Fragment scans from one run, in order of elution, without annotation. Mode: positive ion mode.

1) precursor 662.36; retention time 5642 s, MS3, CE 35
191.292 = 67%
220.840 = 100%
248.223 = 45%
261.082 = 35%
261.783 = 22%
265.146 = 77%
279.166 = 50%
291.383 = 33%
292.446 = 77%
317.098 = 29%
319.240 = 22%
320.363 = 18%
335.205 = 72%
335.904 = 30%
343.273 = 21%
378.853 = 27%
442.340 = 17%
469.418 = 46%
536.596 = 31%
573.079 = 40%
574.354 = 27%
644.222 = 23%

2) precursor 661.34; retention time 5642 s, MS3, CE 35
219.310 = 10%
220.959 = 13%
247.154 = 12%
265.143 = 18%
271.234 = 15%
273.402 = 12%
278.997 = 25%
291.259 = 100%
299.068 = 23%
309.341 = 15%
317.476 = 11%
335.258 = 38%
343.388 = 15%
387.357 = 13%
425.154 = 28%
441.387 = 21%
469.094 = 14%
485.186 = 45%
535.252 = 40%
572.611 = 17%
617.325 = 52%
624.644 = 15%

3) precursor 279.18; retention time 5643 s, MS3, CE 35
82.884 = 7%
95.055 = 30%
99.080 = 5%
135.035 = 7%
137.135 = 5%
151.039 = 12%
154.854 = 6%
158.935 = 7%
161.247 = 7%
169.152 = 10%
175.284 = 24%
177.094 = 9%
181.068 = 10%
183.018 = 25%
193.173 = 9%
203.302 = 32%
209.248 = 6%
215.417 = 6%
221.183 = 100%
237.299 = 23%
243.240 = 28%
261.140 = 61%

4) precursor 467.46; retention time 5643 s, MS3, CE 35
138.355 = 3%
169.155 = 17%
197.002 = 6%
215.340 = 100%
225.379 = 8%
233.165 = 41%
261.990 = 10%
271.441 = 16%
295.266 = 14%
313.614 = 14%
353.515 = 12%
451.587 = 79%

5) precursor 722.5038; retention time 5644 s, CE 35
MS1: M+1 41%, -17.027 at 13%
219.007 = 2%
221.080 = 1%
254.924 = 1%
279.113 = 2%
291.182 = 7%
335.232 = 4%
336.218 = 3%
343.141 = 3%
353.324 = 2%
378.949 = 2%
441.220 = 2%
485.252 = 1%
510.905 = 2%
573.408 = 2%
574.309 = 1%
579.230 = 2%
599.492 = 1%
617.443 = 6%
661.399 = 5%
662.212 = 1%
705.340 = 100%
706.410 = 42%

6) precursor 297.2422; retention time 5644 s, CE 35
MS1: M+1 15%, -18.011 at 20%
122.932 = 1%
139.013 = 3%
140.872 = 1%
153.137 = 2%
197.131 = 4%
211.150 = 1%
219.128 = 1%
221.124 = 4%
225.163 = 1%
227.070 = 1%
237.233 = 2%
239.148 = 8%
251.313 = 2%
261.152 = 2%
279.230 = 100%

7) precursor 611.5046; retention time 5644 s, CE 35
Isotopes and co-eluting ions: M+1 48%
356.110 = 1%
383.309 = 20%
416.235 = 2%
426.197 = 2%
467.571 = 100%
480.430 = 1%
485.155 = 26%
505.942 = 1%
567.104 = 2%
568.539 = 3%
593.081 = 3%

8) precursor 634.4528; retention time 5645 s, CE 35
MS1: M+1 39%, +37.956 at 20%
247.063 = 2%
264.183 = 2%
279.025 = 2%
291.344 = 2%
309.111 = 3%
335.176 = 4%
367.226 = 1%
399.374 = 2%
467.388 = 2%
485.251 = 1%
491.215 = 2%
529.527 = 2%
572.812 = 2%
574.723 = 2%
596.246 = 1%
599.443 = 1%
617.376 = 100%

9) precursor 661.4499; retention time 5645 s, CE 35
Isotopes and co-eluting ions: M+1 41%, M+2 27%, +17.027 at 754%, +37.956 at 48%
205.234 = 19%
220.988 = 11%
246.746 = 5%
263.225 = 6%
265.310 = 9%
291.291 = 100%
299.147 = 15%
309.249 = 10%
343.207 = 7%
353.431 = 10%
378.711 = 21%
403.362 = 6%
431.226 = 13%
441.211 = 13%
453.896 = 11%
469.305 = 6%
535.113 = 16%
573.431 = 19%
617.070 = 31%
617.699 = 13%
643.009 = 22%
643.751 = 19%

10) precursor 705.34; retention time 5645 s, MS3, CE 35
217.281 = 54%
222.858 = 16%
245.191 = 33%
247.250 = 16%
265.167 = 15%
283.946 = 8%
291.318 = 49%
317.067 = 28%
323.055 = 15%
327.383 = 10%
335.055 = 77%
341.062 = 23%
361.316 = 26%
441.028 = 55%
454.941 = 18%
485.496 = 58%
529.178 = 49%
616.828 = 17%
687.366 = 100%

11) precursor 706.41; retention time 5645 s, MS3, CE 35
221.057 = 42%
247.027 = 47%
248.156 = 33%
265.013 = 43%
279.048 = 30%
289.146 = 41%
291.214 = 100%
292.353 = 77%
309.079 = 25%
317.547 = 27%
319.529 = 26%
323.303 = 40%
335.108 = 69%
378.950 = 27%
425.404 = 30%
486.400 = 25%
579.160 = 91%
580.520 = 25%
617.254 = 70%
618.209 = 53%
661.290 = 50%
687.003 = 28%

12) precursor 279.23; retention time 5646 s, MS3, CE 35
94.877 = 15%
97.019 = 21%
108.905 = 19%
133.177 = 19%
135.030 = 29%
137.184 = 12%
146.913 = 8%
151.015 = 12%
161.082 = 16%
163.068 = 13%
165.026 = 14%
169.057 = 27%
182.822 = 24%
187.081 = 9%
203.171 = 59%
219.412 = 9%
221.178 = 83%
233.362 = 17%
235.252 = 8%
237.234 = 39%
243.218 = 40%
261.229 = 100%

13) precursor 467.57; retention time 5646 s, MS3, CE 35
154.860 = 27%
158.910 = 4%
186.973 = 2%
197.137 = 9%
211.151 = 9%
212.981 = 2%
215.191 = 100%
225.182 = 6%
227.407 = 4%
233.112 = 4%
238.717 = 2%
257.119 = 2%
295.358 = 16%
313.307 = 27%
314.609 = 9%
331.049 = 7%
352.896 = 1%
369.728 = 6%
411.694 = 3%
451.386 = 79%
452.031 = 9%

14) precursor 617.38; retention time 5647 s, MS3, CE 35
189.360 = 12%
208.885 = 10%
210.913 = 8%
214.991 = 6%
219.156 = 4%
237.056 = 8%
247.249 = 11%
273.259 = 13%
291.276 = 100%
296.958 = 13%
317.291 = 19%
335.202 = 43%
342.482 = 11%
379.126 = 7%
403.307 = 21%
441.389 = 13%
444.274 = 6%
447.098 = 5%
474.417 = 5%
491.237 = 47%
529.471 = 14%
573.221 = 23%

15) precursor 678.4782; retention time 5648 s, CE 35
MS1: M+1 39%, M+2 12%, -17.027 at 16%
235.096 = 1%
265.117 = 2%
291.294 = 8%
309.171 = 1%
335.094 = 3%
353.272 = 1%
422.917 = 1%
441.219 = 1%
529.284 = 1%
535.332 = 4%
573.404 = 4%
617.407 = 4%
642.935 = 2%
661.314 = 100%

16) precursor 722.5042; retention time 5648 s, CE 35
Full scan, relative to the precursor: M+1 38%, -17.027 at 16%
221.047 = 2%
235.226 = 2%
247.079 = 1%
291.283 = 6%
292.304 = 2%
299.145 = 2%
309.088 = 3%
317.228 = 3%
323.069 = 1%
335.135 = 5%
336.208 = 1%
343.254 = 1%
353.126 = 2%
397.307 = 2%
441.186 = 2%
485.425 = 1%
579.240 = 4%
617.309 = 4%
618.380 = 2%
661.474 = 5%
705.269 = 100%
706.307 = 35%

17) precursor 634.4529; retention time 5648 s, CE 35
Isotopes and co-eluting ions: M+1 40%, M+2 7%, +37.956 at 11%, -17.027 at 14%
265.044 = 1%
291.365 = 3%
335.205 = 7%
366.953 = 1%
403.760 = 1%
422.962 = 2%
466.972 = 2%
491.143 = 3%
493.071 = 1%
511.019 = 2%
529.367 = 2%
573.297 = 2%
617.331 = 100%

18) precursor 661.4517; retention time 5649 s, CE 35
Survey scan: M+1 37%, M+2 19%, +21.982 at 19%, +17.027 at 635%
221.135 = 20%
247.235 = 10%
266.985 = 8%
289.201 = 11%
291.282 = 100%
335.208 = 7%
397.248 = 10%
447.303 = 25%
503.807 = 5%
531.270 = 10%
535.374 = 52%
573.129 = 24%
575.562 = 32%
617.413 = 15%
626.081 = 22%
633.334 = 12%

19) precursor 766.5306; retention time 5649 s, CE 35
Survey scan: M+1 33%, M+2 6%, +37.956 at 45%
264.727 = 4%
291.182 = 3%
305.319 = 3%
307.100 = 2%
309.119 = 7%
335.353 = 4%
353.422 = 3%
377.124 = 3%
377.814 = 3%
413.306 = 2%
469.376 = 3%
485.316 = 2%
529.408 = 4%
582.731 = 3%
606.599 = 2%
617.561 = 2%
667.289 = 2%
677.712 = 3%
687.291 = 2%
705.294 = 3%
730.057 = 3%
749.379 = 100%

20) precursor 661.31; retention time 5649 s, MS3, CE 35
194.959 = 5%
209.321 = 6%
217.212 = 10%
220.982 = 8%
247.155 = 13%
261.254 = 9%
265.111 = 16%
279.102 = 6%
291.270 = 100%
299.016 = 9%
317.343 = 13%
323.300 = 7%
335.073 = 54%
343.252 = 5%
353.147 = 9%
423.020 = 10%
485.324 = 11%
535.144 = 23%
537.429 = 6%
573.350 = 50%
617.310 = 42%
642.499 = 9%

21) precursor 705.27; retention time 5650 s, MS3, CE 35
211.157 = 19%
234.108 = 24%
261.123 = 100%
275.349 = 20%
279.175 = 34%
291.148 = 45%
299.323 = 90%
309.123 = 22%
317.071 = 29%
335.192 = 27%
356.921 = 20%
573.428 = 14%
661.381 = 53%

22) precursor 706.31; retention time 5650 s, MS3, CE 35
219.155 = 51%
247.298 = 31%
253.605 = 13%
261.423 = 14%
265.066 = 23%
291.081 = 100%
292.354 = 24%
299.180 = 41%
310.507 = 19%
317.285 = 52%
335.190 = 59%
343.159 = 24%
344.338 = 18%
353.212 = 35%
387.372 = 28%
423.078 = 17%
510.965 = 21%
512.673 = 16%
579.307 = 83%
617.469 = 23%
661.407 = 33%
662.798 = 49%

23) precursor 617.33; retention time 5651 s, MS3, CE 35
208.810 = 8%
234.963 = 5%
247.214 = 35%
264.869 = 13%
289.549 = 11%
291.188 = 100%
297.067 = 9%
305.381 = 14%
317.364 = 19%
323.339 = 14%
335.249 = 40%
384.368 = 21%
425.500 = 8%
441.144 = 14%
469.310 = 15%
490.963 = 6%
509.327 = 6%
528.958 = 14%
529.647 = 23%
555.151 = 5%
573.443 = 18%
599.145 = 14%

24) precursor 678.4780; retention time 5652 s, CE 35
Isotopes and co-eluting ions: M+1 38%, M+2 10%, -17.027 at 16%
221.109 = 2%
235.179 = 1%
260.994 = 2%
265.057 = 3%
291.272 = 8%
309.123 = 3%
335.189 = 2%
379.124 = 1%
466.828 = 2%
529.043 = 1%
535.077 = 5%
555.244 = 1%
573.233 = 4%
617.387 = 4%
661.322 = 100%

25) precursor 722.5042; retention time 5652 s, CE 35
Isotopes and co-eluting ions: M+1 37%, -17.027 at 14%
223.033 = 1%
255.133 = 1%
291.269 = 6%
299.281 = 1%
309.283 = 2%
323.238 = 2%
335.039 = 3%
353.068 = 4%
378.988 = 2%
440.787 = 1%
441.390 = 3%
513.467 = 1%
573.306 = 2%
579.559 = 2%
617.417 = 4%
660.719 = 1%
661.488 = 2%
673.633 = 1%
704.787 = 5%
705.444 = 100%

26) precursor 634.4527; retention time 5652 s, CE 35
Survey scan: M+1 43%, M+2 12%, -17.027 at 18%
265.059 = 1%
291.301 = 6%
335.293 = 3%
425.430 = 1%
491.260 = 3%
529.393 = 4%
573.388 = 4%
617.374 = 100%

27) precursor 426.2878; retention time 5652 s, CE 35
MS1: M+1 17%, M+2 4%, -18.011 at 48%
279.097 = 10%
309.319 = 25%
340.223 = 19%
341.890 = 24%
390.052 = 15%
408.219 = 100%
409.272 = 76%

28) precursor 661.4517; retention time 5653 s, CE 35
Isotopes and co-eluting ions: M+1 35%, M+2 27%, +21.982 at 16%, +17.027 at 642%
234.848 = 8%
247.262 = 20%
254.989 = 8%
291.335 = 100%
309.161 = 8%
334.932 = 27%
371.124 = 6%
409.158 = 9%
423.299 = 11%
447.352 = 7%
485.307 = 8%
535.220 = 52%
545.708 = 24%
563.086 = 9%
573.370 = 35%
608.319 = 7%
611.782 = 8%
612.772 = 8%
617.083 = 36%
625.434 = 7%
626.640 = 13%
643.094 = 26%

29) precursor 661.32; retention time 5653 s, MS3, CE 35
218.997 = 8%
221.038 = 8%
235.206 = 22%
237.043 = 20%
247.391 = 15%
252.610 = 7%
264.772 = 11%
265.481 = 8%
283.433 = 8%
289.368 = 25%
291.318 = 97%
299.273 = 16%
309.070 = 14%
315.387 = 25%
335.069 = 100%
367.050 = 18%
425.275 = 8%
466.847 = 9%
529.434 = 21%
535.576 = 25%
573.503 = 78%
617.298 = 36%

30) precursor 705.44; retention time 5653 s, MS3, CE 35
291.189 = 100%
296.876 = 46%
333.341 = 59%
379.016 = 43%
520.288 = 31%
550.827 = 22%
661.148 = 56%

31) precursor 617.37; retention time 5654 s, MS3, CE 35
209.166 = 16%
217.114 = 7%
221.099 = 10%
235.414 = 8%
246.937 = 17%
254.945 = 8%
261.256 = 10%
278.333 = 16%
291.346 = 100%
297.097 = 5%
305.364 = 12%
317.220 = 9%
335.147 = 51%
352.947 = 6%
378.573 = 5%
385.172 = 21%
425.113 = 14%
447.177 = 14%
466.902 = 7%
491.226 = 28%
529.311 = 29%
573.402 = 44%

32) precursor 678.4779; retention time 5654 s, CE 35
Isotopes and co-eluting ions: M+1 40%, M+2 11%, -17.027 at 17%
235.238 = 2%
265.044 = 3%
279.269 = 1%
291.262 = 8%
309.142 = 2%
317.104 = 1%
335.124 = 4%
353.049 = 2%
379.150 = 1%
397.186 = 1%
529.191 = 1%
535.320 = 4%
573.328 = 3%
617.319 = 4%
661.339 = 100%

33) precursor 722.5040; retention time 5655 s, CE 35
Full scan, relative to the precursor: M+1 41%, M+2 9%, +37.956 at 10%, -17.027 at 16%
265.049 = 2%
291.192 = 7%
296.865 = 1%
309.143 = 3%
317.172 = 1%
335.142 = 2%
353.174 = 1%
361.398 = 1%
378.857 = 1%
397.172 = 1%
425.326 = 1%
579.273 = 3%
617.437 = 4%
661.400 = 4%
705.347 = 100%

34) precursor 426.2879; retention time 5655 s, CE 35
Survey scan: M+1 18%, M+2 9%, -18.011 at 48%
136.899 = 7%
203.207 = 4%
216.163 = 4%
245.134 = 8%
256.126 = 5%
281.220 = 12%
282.279 = 7%
306.088 = 6%
328.201 = 5%
339.781 = 8%
357.409 = 6%
358.977 = 4%
370.332 = 4%
373.208 = 4%
380.120 = 26%
381.892 = 5%
390.045 = 5%
391.687 = 8%
394.057 = 7%
395.223 = 4%
408.127 = 100%
409.380 = 22%

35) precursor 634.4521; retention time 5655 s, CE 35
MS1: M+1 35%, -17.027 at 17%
255.845 = 1%
280.021 = 1%
289.146 = 2%
291.258 = 2%
292.340 = 3%
335.175 = 2%
336.294 = 4%
341.299 = 1%
415.242 = 2%
491.398 = 1%
530.472 = 4%
573.309 = 2%
574.341 = 3%
575.272 = 2%
617.434 = 22%
618.461 = 100%

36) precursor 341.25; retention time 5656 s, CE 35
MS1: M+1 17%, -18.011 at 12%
119.020 = 5%
130.889 = 2%
143.036 = 5%
148.888 = 2%
158.839 = 7%
168.939 = 3%
170.112 = 2%
171.185 = 3%
173.108 = 8%
187.138 = 3%
210.993 = 2%
217.061 = 2%
243.303 = 2%
247.301 = 3%
263.297 = 4%
285.355 = 3%
294.114 = 2%
295.348 = 4%
299.087 = 3%
299.969 = 2%
305.317 = 3%
323.273 = 100%

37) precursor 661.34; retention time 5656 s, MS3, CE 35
191.129 = 19%
219.269 = 9%
221.039 = 7%
235.008 = 12%
247.274 = 12%
254.987 = 8%
273.261 = 10%
291.270 = 85%
299.024 = 7%
309.283 = 10%
317.356 = 32%
319.281 = 7%
335.240 = 100%
343.033 = 12%
367.317 = 14%
396.933 = 9%
424.811 = 16%
535.186 = 42%
572.701 = 13%
573.541 = 31%
617.236 = 37%
642.784 = 15%

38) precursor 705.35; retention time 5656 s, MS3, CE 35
220.850 = 23%
235.253 = 20%
237.203 = 18%
247.340 = 24%
264.757 = 36%
267.275 = 19%
291.190 = 93%
309.196 = 24%
317.273 = 20%
335.032 = 49%
343.371 = 26%
359.207 = 16%
387.447 = 58%
441.155 = 47%
455.435 = 14%
473.609 = 16%
579.552 = 93%
598.888 = 17%
617.363 = 17%
625.364 = 17%
634.543 = 38%
661.364 = 100%

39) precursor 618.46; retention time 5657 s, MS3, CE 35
191.807 = 30%
221.243 = 27%
235.081 = 18%
236.308 = 18%
248.276 = 37%
256.051 = 6%
266.166 = 30%
277.980 = 19%
292.255 = 31%
317.365 = 19%
388.262 = 9%
398.424 = 40%
447.949 = 16%
458.806 = 9%
486.592 = 21%
490.977 = 10%
492.342 = 48%
530.283 = 100%
574.400 = 7%
582.163 = 26%

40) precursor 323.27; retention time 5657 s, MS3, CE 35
121.260 = 5%
122.954 = 4%
141.093 = 9%
155.056 = 25%
161.107 = 7%
165.144 = 4%
167.062 = 4%
169.105 = 34%
174.898 = 8%
183.193 = 26%
197.263 = 6%
205.335 = 9%
219.209 = 4%
235.433 = 4%
245.178 = 22%
247.368 = 30%
257.485 = 19%
277.213 = 5%
281.083 = 11%
295.346 = 6%
302.889 = 5%
305.316 = 100%

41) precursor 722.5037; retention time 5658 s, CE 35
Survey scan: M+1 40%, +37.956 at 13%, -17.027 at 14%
234.846 = 3%
290.897 = 3%
319.221 = 3%
335.330 = 6%
397.147 = 10%
485.211 = 2%
511.575 = 6%
532.199 = 7%
579.228 = 7%
661.441 = 13%
687.283 = 4%
703.984 = 7%
705.302 = 100%

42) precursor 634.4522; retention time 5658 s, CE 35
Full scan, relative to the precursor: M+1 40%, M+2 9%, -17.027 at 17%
279.029 = 2%
291.344 = 2%
292.275 = 2%
297.163 = 1%
299.078 = 1%
335.281 = 2%
336.255 = 2%
378.818 = 1%
386.449 = 1%
424.067 = 1%
486.314 = 2%
491.067 = 4%
492.278 = 2%
529.435 = 3%
530.440 = 4%
574.347 = 1%
599.627 = 2%
617.307 = 64%
618.252 = 100%
618.883 = 3%

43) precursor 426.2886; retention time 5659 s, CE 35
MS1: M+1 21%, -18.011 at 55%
165.143 = 5%
184.997 = 5%
204.252 = 5%
206.890 = 6%
245.146 = 11%
248.066 = 9%
263.208 = 4%
264.322 = 4%
281.114 = 4%
299.021 = 4%
305.905 = 5%
315.280 = 6%
332.198 = 6%
357.258 = 7%
371.135 = 10%
373.294 = 9%
377.033 = 10%
394.279 = 13%
395.829 = 7%
398.378 = 5%
408.168 = 100%
409.305 = 15%

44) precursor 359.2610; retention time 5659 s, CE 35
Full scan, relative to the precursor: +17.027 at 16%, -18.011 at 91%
245.286 = 1%
247.299 = 4%
251.245 = 28%
265.225 = 10%
315.087 = 3%
323.204 = 1%
341.247 = 100%

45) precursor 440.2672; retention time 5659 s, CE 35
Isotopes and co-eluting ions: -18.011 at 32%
149.074 = 15%
173.090 = 18%
175.019 = 13%
184.016 = 10%
285.333 = 10%
295.298 = 12%
302.968 = 9%
337.234 = 11%
339.369 = 18%
346.783 = 17%
353.321 = 14%
362.205 = 7%
384.347 = 8%
386.410 = 20%
394.112 = 9%
399.465 = 10%
404.095 = 18%
404.791 = 9%
412.229 = 19%
421.346 = 40%
422.227 = 100%
423.036 = 30%

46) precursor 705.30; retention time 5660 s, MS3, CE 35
235.071 = 32%
271.459 = 39%
272.237 = 28%
273.609 = 45%
291.111 = 60%
299.266 = 100%
305.047 = 47%
309.230 = 21%
315.081 = 18%
343.338 = 29%
349.575 = 24%
387.401 = 21%
423.378 = 36%
447.292 = 27%
469.280 = 43%
485.137 = 41%
560.381 = 23%
573.435 = 30%
579.480 = 77%
617.566 = 46%
660.997 = 19%
661.632 = 17%

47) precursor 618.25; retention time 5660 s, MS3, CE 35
209.968 = 40%
236.241 = 42%
247.064 = 100%
248.467 = 21%
290.431 = 6%
291.388 = 94%
292.594 = 45%
298.982 = 34%
316.167 = 45%
316.941 = 15%
336.361 = 66%
379.064 = 31%
406.569 = 29%
426.051 = 21%
486.618 = 37%
491.031 = 56%
492.482 = 86%
529.144 = 24%
530.315 = 51%
538.047 = 19%
573.213 = 23%
600.000 = 15%

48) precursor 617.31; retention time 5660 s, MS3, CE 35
216.999 = 9%
219.154 = 12%
235.164 = 8%
237.309 = 24%
273.329 = 11%
279.159 = 15%
291.330 = 62%
317.032 = 18%
335.498 = 17%
357.209 = 6%
359.128 = 11%
397.394 = 9%
403.310 = 10%
449.480 = 23%
467.002 = 31%
485.034 = 10%
490.894 = 100%
511.134 = 16%
525.522 = 17%
544.953 = 26%
585.102 = 27%
589.395 = 7%

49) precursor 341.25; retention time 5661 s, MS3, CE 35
121.009 = 53%
148.984 = 14%
159.091 = 12%
162.976 = 29%
165.359 = 57%
173.134 = 64%
186.961 = 28%
188.888 = 9%
231.365 = 35%
233.176 = 30%
243.131 = 58%
247.344 = 25%
251.230 = 100%
256.993 = 7%
295.318 = 13%
323.309 = 27%

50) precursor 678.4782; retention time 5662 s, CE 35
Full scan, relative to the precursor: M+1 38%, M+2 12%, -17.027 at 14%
219.108 = 2%
254.959 = 2%
291.264 = 7%
292.215 = 3%
299.366 = 2%
309.232 = 4%
310.098 = 2%
334.981 = 1%
353.278 = 2%
378.787 = 3%
397.969 = 3%
442.355 = 2%
450.321 = 1%
470.083 = 2%
530.301 = 2%
535.286 = 3%
573.284 = 5%
574.303 = 3%
617.240 = 5%
618.453 = 6%
661.392 = 79%
662.407 = 100%

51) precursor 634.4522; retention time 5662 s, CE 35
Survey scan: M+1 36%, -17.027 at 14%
271.195 = 2%
291.156 = 3%
292.277 = 3%
309.887 = 1%
360.176 = 1%
431.350 = 1%
440.958 = 1%
492.367 = 2%
600.166 = 5%
617.271 = 24%
618.360 = 100%

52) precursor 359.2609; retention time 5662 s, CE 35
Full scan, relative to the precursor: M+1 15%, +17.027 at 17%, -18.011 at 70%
135.057 = 1%
233.248 = 2%
247.223 = 7%
251.192 = 31%
253.248 = 2%
265.241 = 12%
315.362 = 5%
323.384 = 2%
341.371 = 100%

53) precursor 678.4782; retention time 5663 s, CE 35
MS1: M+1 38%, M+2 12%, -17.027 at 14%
235.015 = 2%
265.075 = 1%
265.878 = 2%
290.874 = 3%
292.238 = 4%
323.320 = 3%
335.229 = 2%
335.923 = 2%
337.357 = 2%
385.341 = 2%
486.373 = 2%
530.249 = 2%
536.211 = 4%
536.991 = 1%
574.816 = 1%
575.536 = 2%
618.404 = 3%
619.489 = 3%
627.765 = 1%
644.352 = 2%
662.345 = 100%
663.347 = 49%

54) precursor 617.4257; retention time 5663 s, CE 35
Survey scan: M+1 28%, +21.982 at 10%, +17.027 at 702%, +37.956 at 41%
209.190 = 23%
221.199 = 29%
247.123 = 14%
249.190 = 15%
261.134 = 10%
279.112 = 17%
291.084 = 94%
299.228 = 38%
335.270 = 48%
337.415 = 32%
435.281 = 11%
440.235 = 17%
441.217 = 10%
447.406 = 32%
491.465 = 100%
520.156 = 20%
524.998 = 28%
573.408 = 14%
581.579 = 12%
582.339 = 50%
585.789 = 12%
599.632 = 47%

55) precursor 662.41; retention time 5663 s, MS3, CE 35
208.917 = 31%
235.323 = 15%
238.165 = 49%
274.175 = 25%
278.828 = 21%
288.366 = 29%
291.230 = 77%
299.029 = 15%
300.365 = 57%
305.255 = 46%
309.200 = 19%
318.153 = 39%
335.167 = 35%
341.378 = 67%
344.319 = 45%
354.417 = 58%
410.884 = 21%
424.336 = 18%
492.389 = 17%
573.342 = 100%
574.329 = 76%
642.713 = 25%

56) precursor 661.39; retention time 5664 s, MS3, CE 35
234.925 = 14%
236.814 = 16%
264.975 = 36%
271.282 = 10%
279.192 = 11%
281.504 = 15%
289.152 = 18%
291.308 = 100%
299.078 = 21%
323.353 = 10%
335.205 = 38%
343.171 = 14%
353.449 = 17%
397.491 = 12%
447.420 = 18%
491.317 = 12%
529.377 = 17%
535.289 = 28%
573.256 = 23%
617.512 = 39%
642.876 = 31%
654.716 = 11%

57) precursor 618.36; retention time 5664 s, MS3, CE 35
176.992 = 20%
194.006 = 27%
209.255 = 32%
235.209 = 19%
237.080 = 16%
265.210 = 21%
279.129 = 27%
291.280 = 86%
292.344 = 66%
299.240 = 30%
309.176 = 28%
317.399 = 25%
335.326 = 49%
359.217 = 16%
379.307 = 22%
423.162 = 19%
491.334 = 31%
492.141 = 41%
529.297 = 52%
530.361 = 42%
573.507 = 17%
574.481 = 100%

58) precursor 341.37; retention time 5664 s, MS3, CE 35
107.071 = 12%
121.029 = 41%
123.219 = 10%
125.084 = 5%
135.089 = 14%
137.052 = 6%
148.754 = 8%
158.848 = 13%
162.946 = 18%
173.090 = 19%
215.452 = 7%
219.036 = 6%
233.310 = 100%
241.351 = 11%
247.049 = 17%
251.177 = 78%
257.106 = 9%
273.034 = 6%
285.129 = 12%
299.325 = 4%
305.010 = 4%
323.249 = 71%

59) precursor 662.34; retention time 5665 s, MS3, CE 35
216.942 = 9%
235.095 = 17%
265.062 = 14%
270.307 = 15%
290.901 = 22%
292.340 = 100%
309.051 = 13%
310.124 = 7%
319.227 = 16%
323.190 = 13%
335.562 = 30%
469.467 = 8%
536.417 = 14%
574.429 = 49%

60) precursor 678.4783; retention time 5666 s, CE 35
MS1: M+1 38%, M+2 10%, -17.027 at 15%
235.041 = 2%
265.094 = 3%
279.200 = 3%
291.277 = 13%
292.115 = 2%
309.238 = 5%
310.096 = 2%
335.115 = 3%
336.253 = 4%
353.092 = 2%
379.209 = 4%
442.374 = 3%
448.415 = 3%
535.416 = 4%
536.278 = 2%
573.537 = 3%
574.652 = 5%
617.344 = 2%
618.109 = 4%
642.950 = 3%
661.352 = 84%
662.395 = 100%

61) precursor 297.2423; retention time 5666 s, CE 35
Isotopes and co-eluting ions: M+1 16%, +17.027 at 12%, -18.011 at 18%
138.930 = 2%
153.036 = 1%
197.026 = 6%
211.012 = 2%
219.233 = 1%
221.241 = 3%
237.213 = 1%
239.093 = 10%
255.234 = 1%
261.201 = 1%
279.151 = 100%

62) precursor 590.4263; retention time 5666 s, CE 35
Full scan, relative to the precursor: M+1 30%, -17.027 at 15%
255.173 = 2%
291.265 = 3%
309.193 = 1%
323.268 = 1%
335.257 = 2%
379.060 = 3%
417.084 = 1%
447.303 = 7%
467.147 = 1%
485.277 = 1%
529.337 = 2%
571.561 = 2%
572.789 = 10%
573.413 = 100%

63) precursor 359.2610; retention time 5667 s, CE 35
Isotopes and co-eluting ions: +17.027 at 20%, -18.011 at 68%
133.133 = 2%
172.913 = 1%
175.039 = 1%
247.291 = 4%
251.289 = 34%
253.152 = 1%
265.287 = 13%
271.138 = 1%
315.236 = 2%
323.357 = 4%
341.265 = 100%
341.964 = 1%

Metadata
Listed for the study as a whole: food metagenome, blank sample
Mass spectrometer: LTQ-FT (Thermo Fisher Scientific)
Sample: food: Yogurt; organism: food metagenome
Project: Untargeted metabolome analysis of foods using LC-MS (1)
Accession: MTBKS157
